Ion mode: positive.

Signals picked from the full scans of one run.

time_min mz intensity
17.10 573.511 2.7e1
17.10 714.675 2.4e1
17.10 236.981 1.4e1
17.10 576.906 1.4e1
17.10 149.933 1.1e1
17.11 690.681 5.2e1
17.11 623.623 4.9e1
17.11 628.573 4.1e1
17.11 641.561 2.9e1
17.11 654.589 2.9e1
17.11 708.725 2.7e1
17.11 683.625 2.2e1
17.11 545.473 2.1e1
17.11 519.462 1.9e1
17.11 610.173 1.5e1
17.12 651.642 5.3e1
17.12 619.587 5.1e1
17.12 569.584 4.2e1
17.12 551.526 3.8e1
17.12 716.705 3.7e1
17.12 587.529 2.8e1
17.12 547.499 2.8e1
17.12 533.479 2.1e1
17.12 530.463 1.9e1
17.12 359.239 1.8e1
17.12 495.467 1.3e1
17.12 362.926 4.3e1
17.12 565.539 3.8e1
17.12 496.483 3.1e1
17.12 703.692 2.8e1
17.12 471.336 2.5e1
17.12 541.552 2.3e1
17.12 544.474 2.1e1
17.12 841.795 1.7e1
17.12 809.849 1.2e1
17.13 421.332 4.6e1
17.13 859.608 4.4e1
17.13 631.592 4.2e1
17.13 229.141 3.9e1
17.13 575.538 3.4e1
17.13 730.704 3.3e1
17.13 326.877 2.7e1
17.13 575.406 2.6e1
17.13 521.483 2.4e1
17.14 526.530 5.0e1
17.14 567.560 4.9e1
17.14 598.524 2.9e1
17.14 570.486 2.9e1
17.14 605.899 2.7e1
17.14 833.630 1.1e1
17.15 574.533 5.4e1
17.15 617.571 3.9e1
17.15 570.603 3.2e1
17.15 572.507 3.0e1
17.15 634.867 2.6e1
17.15 112.092 2.1e1
17.15 506.472 2.0e1
17.15 733.744 2.0e1
17.15 802.779 2.0e1
17.15 468.457 1.5e1
17.15 470.469 1.2e1
17.16 508.480 4.5e1
17.16 611.631 3.7e1
17.16 694.716 3.4e1
17.16 860.615 3.1e1
17.17 672.643 5.2e1
17.17 611.619 5.1e1
17.17 522.504 5.0e1
17.17 637.635 4.2e1
17.17 629.565 3.5e1
17.17 597.601 3.3e1
17.17 197.977 2.7e1
17.17 587.517 2.6e1
17.17 497.482 1.8e1
17.17 707.722 1.7e1
17.17 486.502 1.5e1
17.17 589.395 1.4e1
17.17 462.857 1.3e1
17.17 273.168 5.4e1
17.17 536.510 4.9e1
17.17 524.511 4.6e1
17.17 706.690 3.9e1
17.17 705.701 2.5e1
17.17 511.495 1.9e1
17.17 515.341 1.7e1
17.18 692.681 5.4e1
17.18 574.526 5.0e1
17.18 680.695 4.5e1
17.18 651.665 4.1e1
17.18 649.644 3.5e1
17.18 597.618 3.4e1
17.18 684.638 3.4e1
17.18 520.479 3.3e1
17.18 667.695 2.8e1
17.19 686.643 5.3e1
17.19 563.519 4.9e1
17.19 546.497 3.3e1
17.19 566.893 2.9e1
17.19 712.681 2.6e1
17.19 513.512 1.9e1
